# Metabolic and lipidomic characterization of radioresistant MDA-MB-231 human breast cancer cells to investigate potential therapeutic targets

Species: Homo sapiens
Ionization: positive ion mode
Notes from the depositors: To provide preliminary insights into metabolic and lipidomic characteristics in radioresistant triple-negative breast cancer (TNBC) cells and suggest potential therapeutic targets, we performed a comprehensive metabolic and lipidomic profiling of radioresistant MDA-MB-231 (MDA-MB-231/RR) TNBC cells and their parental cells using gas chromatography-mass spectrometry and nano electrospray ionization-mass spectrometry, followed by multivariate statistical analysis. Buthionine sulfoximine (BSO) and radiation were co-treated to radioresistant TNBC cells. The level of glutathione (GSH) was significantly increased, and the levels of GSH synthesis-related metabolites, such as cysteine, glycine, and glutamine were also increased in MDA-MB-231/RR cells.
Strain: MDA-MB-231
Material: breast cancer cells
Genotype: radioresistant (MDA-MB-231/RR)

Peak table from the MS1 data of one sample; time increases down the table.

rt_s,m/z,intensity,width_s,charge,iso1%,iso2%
48,827.4,2.1e4,4,-,-,-
48,805.4,3.0e4,4,-,-,-
48,815.7,2.9e4,7,-,-,-
48,809.5,2.6e4,5,-,-,-
48,823.3,2.3e4,2,-,-,-
48,721.2,2.3e4,2,-,-,-
48,823.7,2.1e4,3,-,-,-
48,614.0,2.0e4,9,-,-,-
48,611.7,3.5e4,6,-,-,-
48,734.5,3.2e4,6,-,-,-
48,831.9,3.0e4,1,-,-,-
48,774.7,2.7e4,8,-,-,-
48,577.7,2.7e4,3,-,-,-
48,707.7,2.6e4,1,-,-,-
48,747.5,2.1e4,6,-,-,-
48,638.0,2.1e4,1,-,-,-
48,773.8,2.0e4,2,-,-,-
48,1033.6,2.0e4,9,-,-,-
48,842.0,2.0e4,2,-,-,-
48,611.6,2.5e4,2,-,-,-
48,986.4,2.4e4,5,-,-,-
48,795.5,2.3e4,6,-,-,-
48,763.2,2.0e4,6,-,-,-
48,1168.6,2.0e4,6,-,-,-
48,595.3,3.8e4,6,-,-,-
48,808.7,2.9e4,7,-,-,-
48,796.0,2.8e4,6,-,-,-
48,809.2,2.6e4,1,-,-,-
48,596.8,2.6e4,5,-,-,-
48,624.1,2.6e4,11,-,-,-
48,622.7,2.5e4,5,-,-,-
48,687.2,2.4e4,7,-,-,-
48,639.2,2.2e4,8,-,-,-
48,701.6,2.1e4,1,-,-,-
48,609.8,4.3e4,8,-,-,-
48,784.7,4.0e4,8,-,-,-
48,834.3,3.5e4,4,-,-,-
48,832.8,3.0e4,12,-,-,-
48,718.5,2.5e4,11,-,-,-
48,825.7,2.4e4,17,-,-,-
48,609.9,4.1e4,8,-,-,-
48,759.2,3.4e4,14,-,-,-
48,821.0,3.0e4,2,-,-,-
49,733.6,3.5e4,5,-,-,-
49,1035.2,3.2e4,6,-,-,-
49,614.8,2.9e4,10,1,59,-
49,590.6,2.5e4,6,-,-,-
49,747.5,2.3e4,8,1,75,-
49,628.3,2.1e4,6,-,-,-
49,607.2,2.9e4,4,-,-,-
49,895.1,2.5e4,3,-,-,-
49,896.2,3.6e4,3,-,-,-
49,895.9,3.5e4,2,-,-,-
49,895.9,3.5e4,4,-,-,-
49,704.6,3.0e4,2,-,-,-
49,821.0,3.0e4,10,-,-,-
49,796.0,2.4e4,8,-,-,-
49,580.1,2.3e4,11,-,-,-
49,895.0,2.2e4,3,-,-,-
49,550.2,2.0e4,1,-,-,-
49,808.8,2.0e4,3,-,-,-
49,532.3,4.0e4,1,-,-,-
49,719.9,3.3e4,1,-,-,-
49,768.5,2.9e4,9,-,-,-
49,783.5,2.3e4,5,-,-,-
49,592.7,4.2e4,11,-,-,-
49,798.7,3.5e4,4,-,-,-
49,613.0,3.3e4,16,-,-,-
49,613.3,2.6e4,3,-,-,-
49,625.2,2.6e4,2,-,-,-
49,794.5,2.6e4,5,-,-,-
49,703.7,2.5e4,4,-,-,-
49,783.8,2.3e4,8,-,-,-
49,746.8,2.2e4,1,1,58,-
49,1037.8,2.0e4,1,-,-,-
49,1015.4,2.0e4,2,-,-,-
49,563.1,4.0e4,4,1,59,-
49,733.4,3.3e4,5,-,-,-
49,986.3,3.1e4,2,1,41,-
49,640.9,2.7e4,16,-,-,-
49,821.6,2.1e4,6,-,-,-
49,676.1,2.1e4,6,-,-,-
49,577.2,3.3e4,6,-,-,-
49,641.6,2.6e4,4,-,-,-
49,563.5,2.4e4,2,-,-,-
49,792.7,2.2e4,3,1,61,-
49,832.6,3.3e4,26,-,-,-
49,959.7,2.9e4,3,-,-,-
49,796.6,2.6e4,6,-,-,-
49,562.7,2.5e4,2,-,-,-
49,773.5,2.5e4,3,-,-,-
49,795.5,2.3e4,6,-,-,-
49,583.0,2.3e4,7,-,-,-
49,606.3,2.2e4,7,-,-,-
50,832.9,3.6e4,3,-,-,-
50,816.1,3.6e4,9,-,-,-
50,810.5,2.7e4,9,-,-,-
50,565.0,2.6e4,2,-,-,-
50,1034.0,2.4e4,8,-,-,-
50,630.9,2.3e4,12,-,-,-
50,631.2,2.1e4,3,-,-,-
50,829.0,2.0e4,2,-,-,-
50,609.9,3.8e4,10,-,-,-
50,1010.2,3.4e4,3,-,-,-
50,579.8,2.9e4,10,-,-,-
50,531.8,2.2e4,2,-,-,-
50,597.3,2.2e4,4,-,-,-
50,734.0,2.1e4,2,-,-,-
50,798.4,3.1e4,2,-,-,-
50,776.3,3.0e4,5,-,-,-
50,623.0,2.5e4,4,-,-,-
50,521.8,2.2e4,3,-,-,-
50,642.9,2.2e4,7,-,-,-
50,598.7,2.0e4,4,-,-,-
50,897.0,2.8e4,5,-,-,-
50,831.7,2.6e4,3,-,-,-
50,811.9,2.4e4,2,-,-,-
50,812.3,2.2e4,8,-,-,-
50,791.3,2.0e4,3,-,-,-
50,575.4,2.0e4,2,-,-,-
50,563.2,3.8e4,5,-,-,-
50,564.2,2.6e4,1,-,-,-
50,1033.9,2.4e4,1,-,-,-
50,783.4,2.3e4,10,-,-,-
50,579.4,3.1e4,11,-,-,-
50,625.6,2.6e4,6,-,-,-
50,684.0,2.4e4,4,-,-,-
50,614.2,2.2e4,5,-,-,-
50,533.2,2.0e4,4,-,-,-
50,586.6,2.0e4,1,-,-,-
50,703.3,3.0e4,8,-,-,-
50,831.7,2.6e4,5,-,-,-
50,752.5,2.6e4,4,-,-,-
50,591.3,2.1e4,2,-,-,-
51,1035.8,3.6e4,4,-,-,-
51,608.0,3.5e4,6,-,-,-
51,774.4,3.4e4,3,1,71,-
51,827.2,2.5e4,15,-,-,-
51,776.9,2.4e4,6,-,-,-
51,848.2,2.2e4,2,-,-,-
51,985.4,2.7e4,8,-,-,-
51,773.0,2.3e4,3,-,-,-
51,718.4,2.2e4,6,-,-,-
51,640.2,2.1e4,9,-,-,-
51,1036.1,3.3e4,21,-,-,-
51,687.8,2.6e4,9,-,-,-
51,615.6,2.0e4,4,-,-,-
51,795.0,2.0e4,1,-,-,-
51,834.4,2.0e4,1,-,-,-
51,1038.5,2.0e4,3,-,-,-
51,826.4,2.0e4,2,-,-,-
51,814.0,2.0e4,4,-,-,-
51,720.4,4.2e4,10,-,-,-
51,578.1,4.0e4,3,-,-,-
51,759.8,3.5e4,1,-,-,-
51,815.2,3.4e4,9,-,-,-
51,768.4,3.2e4,6,1,62,-
51,810.5,2.7e4,9,-,-,-
51,894.6,2.0e4,2,-,-,-
51,1014.4,3.1e4,5,1,54,-
51,734.5,2.9e4,7,1,54,-
51,746.6,2.9e4,1,-,-,-
51,835.0,2.7e4,8,-,-,-
51,895.0,2.6e4,3,-,-,-
51,627.6,2.4e4,3,-,-,-
51,609.6,3.6e4,5,-,-,-
51,758.4,3.6e4,4,-,-,-
51,896.1,3.5e4,3,-,-,-
51,721.5,3.1e4,13,-,-,-
51,732.1,2.8e4,1,-,-,-
51,591.8,2.6e4,3,-,-,-
51,671.4,2.1e4,5,-,-,-
51,640.5,2.1e4,23,-,-,-
51,582.9,2.0e4,6,-,-,-
51,685.1,2.7e4,6,-,-,-
51,799.4,2.7e4,6,-,-,-
51,808.7,2.6e4,3,-,-,-
51,812.7,2.1e4,4,-,-,-
51,986.3,2.0e4,3,1,70,-
51,1039.3,2.0e4,4,-,-,-
52,817.2,4.2e4,6,-,-,-
52,782.5,3.1e4,6,-,-,-
52,485.1,2.7e4,2,-,-,-
52,579.5,2.4e4,1,-,-,-
52,624.3,2.1e4,5,-,-,-
52,580.9,2.1e4,4,-,-,-
52,897.6,2.1e4,3,-,-,-
52,1039.8,2.0e4,1,-,-,-
52,596.9,2.0e4,3,-,-,-
52,639.8,2.0e4,1,-,-,-
52,789.5,3.6e4,5,-,-,-
52,774.6,3.3e4,7,-,-,-
52,484.9,2.4e4,7,-,-,-
52,1087.0,2.1e4,2,-,-,-
52,759.0,2.9e4,1,-,-,-
52,748.4,2.5e4,4,-,-,-
52,836.1,2.3e4,9,-,-,-
52,986.3,2.3e4,17,-,-,-
52,844.0,2.1e4,1,-,-,-
52,750.5,2.0e4,2,-,-,-
